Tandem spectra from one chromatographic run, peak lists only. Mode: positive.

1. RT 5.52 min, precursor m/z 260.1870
175.068:100 158.064:38
188.075:29 186.081:29
118.063:25 159.068:21
197.051:20 119.070:18
176.068:16 189.080:16

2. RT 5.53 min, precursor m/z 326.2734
159.071:100 184.081:93
172.080:84 198.099:58
185.085:36 324.239:36
288.889:28 245.077:24
263.110:24 186.098:24

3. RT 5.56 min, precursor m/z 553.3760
407.278:100 211.137:79
357.192:72 409.292:20
358.199:15 169.049:13
408.277:13 212.140:12
187.058:8 313.106:6

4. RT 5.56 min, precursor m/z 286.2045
175.066:100 186.062:83
188.070:31 202.089:21
187.060:19 200.072:18
147.070:17 159.076:13
255.148:12 254.161:11

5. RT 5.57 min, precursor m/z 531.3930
153.132:100 137.136:64
135.121:62 161.136:53
181.161:43 179.147:40
163.149:37 171.143:33
199.172:21 109.105:19

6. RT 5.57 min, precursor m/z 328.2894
326.250:100 159.074:50
186.093:17 185.088:15
172.080:14 184.078:13
273.140:13 271.128:9
255.154:8 175.063:7

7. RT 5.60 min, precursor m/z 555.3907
211.135:100 553.338:94
409.294:73 407.279:71
357.193:57 385.227:40
169.051:32 239.167:27
237.152:27 270.188:26

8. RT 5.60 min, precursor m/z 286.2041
175.066:100 186.061:60
188.076:39 187.064:29
147.075:23 158.067:23
172.073:21 284.343:20
174.055:18 200.076:13

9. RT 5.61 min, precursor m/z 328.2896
326.252:100 184.078:19
185.089:17 159.071:16
186.093:12 172.083:11
173.095:8 255.134:7
229.111:5 200.114:5

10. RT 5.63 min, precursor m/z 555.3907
409.298:100 357.194:68
211.132:47 410.298:27
385.225:19 239.167:15
407.278:13 358.201:12
169.053:12 313.106:11

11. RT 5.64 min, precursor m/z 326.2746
172.081:100 184.082:89
185.084:71 159.072:59
198.099:25 186.095:23
146.030:20 168.084:18
160.085:15 173.085:14

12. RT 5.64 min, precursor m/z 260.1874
175.071:100 188.072:62
227.099:31 148.074:30
203.092:28 176.068:26
147.075:24 189.080:19
159.076:18 244.175:17

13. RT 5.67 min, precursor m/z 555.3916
409.296:100 357.194:69
211.134:54 239.164:26
410.298:24 385.228:24
187.055:10 465.261:6
313.099:6 537.349:6

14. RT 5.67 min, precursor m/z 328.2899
159.070:100 326.250:57
135.004:22 158.995:22
172.074:21 221.058:21
141.024:19 217.071:19
245.118:19 255.127:19

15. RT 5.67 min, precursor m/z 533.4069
181.161:100 153.131:90
163.151:71 171.140:56
199.172:43 135.122:31
182.170:19 154.135:13
97.068:10 83.091:9

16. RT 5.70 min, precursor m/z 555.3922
409.294:100 357.187:62
211.137:61 410.296:22
385.223:21 358.194:13
239.168:12 386.228:10
212.139:8 169.050:8

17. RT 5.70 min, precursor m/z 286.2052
186.058:100 175.067:99
188.074:37 146.063:25
200.075:23 159.076:19
201.080:19 176.076:16
147.070:15 174.058:15

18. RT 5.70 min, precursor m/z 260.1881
175.067:100 188.075:94
147.075:52 258.200:44
158.064:36 200.105:34
146.064:32 131.085:28
93.071:26 162.056:24

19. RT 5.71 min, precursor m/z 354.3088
352.269:100 172.075:81
186.094:63 228.140:47
190.987:45 159.068:33
214.129:33 105.042:32
173.086:31 284.206:26

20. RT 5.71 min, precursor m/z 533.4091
181.162:100 163.151:72
153.132:64 199.173:54
171.143:44 182.166:28
135.123:22 164.158:16
111.113:16 200.179:12

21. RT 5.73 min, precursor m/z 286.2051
186.059:100 175.067:57
202.093:22 188.077:19
187.061:14 174.056:14
189.083:14 226.139:12
159.071:9 198.108:8

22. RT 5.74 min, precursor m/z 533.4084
153.131:100 181.163:98
163.151:75 171.143:48
199.175:46 135.121:20
111.115:18 164.149:17
200.174:13 182.163:12

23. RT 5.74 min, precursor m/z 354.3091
352.268:100 172.080:98
185.087:31 159.081:24
299.207:24 160.082:23
173.081:20 198.101:20
214.138:20 176.076:19

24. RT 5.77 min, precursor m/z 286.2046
186.062:100 175.064:99
188.075:41 187.067:33
158.060:28 147.072:18
184.074:18 198.092:17
243.135:16 200.082:16

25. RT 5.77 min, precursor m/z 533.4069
153.132:100 163.151:85
181.162:81 171.143:44
135.121:34 199.174:34
164.158:17 97.071:8
136.125:8 200.177:8

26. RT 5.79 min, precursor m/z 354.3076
172.081:100 159.068:52
272.214:41 352.260:38
173.087:35 135.130:34
315.102:34 181.171:33
160.077:30 169.085:30

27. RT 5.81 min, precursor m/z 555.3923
409.295:100 357.191:59
211.135:46 239.166:19
410.298:16 385.226:15
187.062:11 358.199:11
169.052:9 212.135:6

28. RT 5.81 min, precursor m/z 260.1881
175.065:100 176.071:14
147.071:13 159.076:11
186.093:11 198.099:11
130.073:10 158.064:10
189.080:10 188.073:9

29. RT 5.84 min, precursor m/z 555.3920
409.294:100 211.139:72
357.198:28 239.169:21
358.191:19 181.162:16
304.178:15 410.315:15
212.138:14 237.120:14

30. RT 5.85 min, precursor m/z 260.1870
175.062:100 158.056:31
159.073:29 147.075:21
162.054:17 146.064:17
172.082:16 200.078:14
246.206:14 186.103:13

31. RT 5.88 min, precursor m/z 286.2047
186.063:100 175.067:81
188.073:64 174.057:23
146.061:21 147.071:17
159.068:16 187.059:12
202.088:11 272.761:11

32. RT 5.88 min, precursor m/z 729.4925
437.329:100 315.109:94
583.381:31 239.163:30
438.327:28 333.113:24
685.442:22 531.289:21
686.442:21 584.385:14

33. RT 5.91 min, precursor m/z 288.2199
286.184:100 186.062:74
175.066:68 188.073:44
146.067:20 174.056:19
160.061:18 200.071:18
198.090:17 176.070:17

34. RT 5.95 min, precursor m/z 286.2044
186.056:100 175.071:81
147.070:45 188.075:42
174.052:38 197.087:23
158.065:23 202.094:18
173.087:17 189.083:16

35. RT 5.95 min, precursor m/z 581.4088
435.306:100 265.183:79
239.166:58 385.221:46
357.190:44 411.245:36
314.221:36 211.136:28
296.199:26 186.051:24

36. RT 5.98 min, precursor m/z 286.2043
186.059:100 175.066:73
159.073:26 188.074:19
202.091:17 158.068:11
196.068:9 177.071:9
160.074:9 187.056:9

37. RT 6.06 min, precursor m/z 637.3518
581.241:100 337.023:35
147.121:33 525.183:26
393.093:22 582.243:17
583.234:16 148.128:12
387.276:12 599.401:12

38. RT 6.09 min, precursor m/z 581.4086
435.312:100 385.225:69
239.164:35 437.316:23
557.149:19 394.258:18
240.104:17 342.137:15
383.186:15 296.202:14

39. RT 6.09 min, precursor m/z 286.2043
186.060:100 175.065:71
147.076:22 172.074:17
146.065:17 200.075:15
171.072:15 187.063:14
216.102:14 182.064:13

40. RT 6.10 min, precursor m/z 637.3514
581.243:100 393.091:55
525.183:47 337.030:43
582.257:23 526.194:16
147.128:16 469.122:12
239.048:11 163.015:7

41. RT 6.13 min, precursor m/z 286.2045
186.060:100 175.067:81
202.085:27 188.077:22
147.068:21 176.074:20
162.057:19 174.053:14
159.132:12 222.103:10

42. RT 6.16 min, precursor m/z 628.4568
233.113:100 282.286:100
331.212:88 312.314:73
457.268:70 507.296:70
147.121:64 286.176:64
316.235:61

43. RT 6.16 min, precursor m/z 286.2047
175.065:100 186.057:67
184.082:20 188.082:19
198.063:15 215.119:15
284.199:15 117.041:13
159.076:13 166.065:12

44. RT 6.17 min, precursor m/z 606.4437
407.208:100 244.130:69
133.085:65 323.085:60
603.448:55 526.176:49
273.193:45 411.218:45
188.082:42 377.220:42

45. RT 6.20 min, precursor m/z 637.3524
581.244:100 337.031:48
393.085:48 525.182:41
582.250:21 526.178:13
469.116:11 147.120:10
239.051:10 394.092:8

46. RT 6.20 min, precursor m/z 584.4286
239.164:100 437.341:79
313.103:67 385.217:51
89.069:40 437.224:40
582.370:39 547.441:37
563.349:37 438.312:36

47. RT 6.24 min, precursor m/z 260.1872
175.067:100 159.075:67
176.073:56 188.065:38
245.168:37 172.082:34
186.101:34 162.057:32
146.065:30 210.092:29

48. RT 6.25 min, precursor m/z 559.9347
181.166:100 163.151:66
209.196:57 199.173:44
97.067:42 109.105:38
316.180:34 211.202:33
115.077:32 166.098:31

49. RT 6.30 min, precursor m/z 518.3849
143.022:100 187.175:72
180.080:68 258.284:66
163.089:60 377.246:58
243.154:47 453.692:47
508.347:47 509.411:45

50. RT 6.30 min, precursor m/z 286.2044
186.061:100 175.067:61
198.101:31 172.079:27
187.064:25 188.080:24
272.200:24 133.093:16
189.087:15 185.096:15

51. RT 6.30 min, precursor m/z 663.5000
495.268:100 551.338:83
439.210:50 383.147:43
607.399:43 496.272:41
552.338:39 327.086:26
384.153:23 440.211:17

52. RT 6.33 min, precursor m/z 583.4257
385.224:100 239.168:75
437.326:73 438.344:49
413.258:25 286.181:22
169.047:22 270.188:21
581.379:19 314.221:19

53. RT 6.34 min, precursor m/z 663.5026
495.270:100 551.333:97
439.209:88 496.277:41
552.335:35 607.398:32
383.146:31 440.211:20
608.403:18 327.083:12

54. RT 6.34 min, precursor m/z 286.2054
186.060:100 175.068:64
272.207:45 188.076:42
174.061:21 146.064:19
176.069:19 187.061:18
172.087:17 190.090:12

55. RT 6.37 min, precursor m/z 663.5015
495.269:100 551.332:79
439.206:43 552.331:39
607.390:30 383.142:24
440.214:20 496.283:19
608.405:12 384.146:8

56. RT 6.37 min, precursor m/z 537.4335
496.298:100 257.253:60
265.255:60 497.292:50
143.113:33 409.670:31
184.074:29 312.247:24
363.251:23 165.163:22

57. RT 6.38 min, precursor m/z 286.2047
186.060:100 175.067:49
187.063:35 198.094:21
270.198:18 105.088:16
188.075:14 199.123:14
130.073:13 237.130:13

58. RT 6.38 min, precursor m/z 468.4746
368.358:100 328.331:47
311.294:33 312.302:26
369.364:18 259.103:13
466.433:11 465.299:10
95.092:8 164.140:8

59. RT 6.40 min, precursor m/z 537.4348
257.252:100 496.296:99
265.259:85 275.269:62
167.145:42 247.252:38
97.104:34 181.164:34
149.135:31 239.245:31

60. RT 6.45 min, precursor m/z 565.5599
294.064:100 368.359:43
265.258:34 247.248:30
177.165:22 530.506:19
298.227:18 563.388:18
149.144:16 394.372:14

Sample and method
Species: Pseudomonas aeruginosa
Mass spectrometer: microTOF LC
Strain: PA14
Genotype: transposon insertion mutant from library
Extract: ethyl acetate/methanol
Study: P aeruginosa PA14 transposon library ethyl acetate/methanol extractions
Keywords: proteomics
Repository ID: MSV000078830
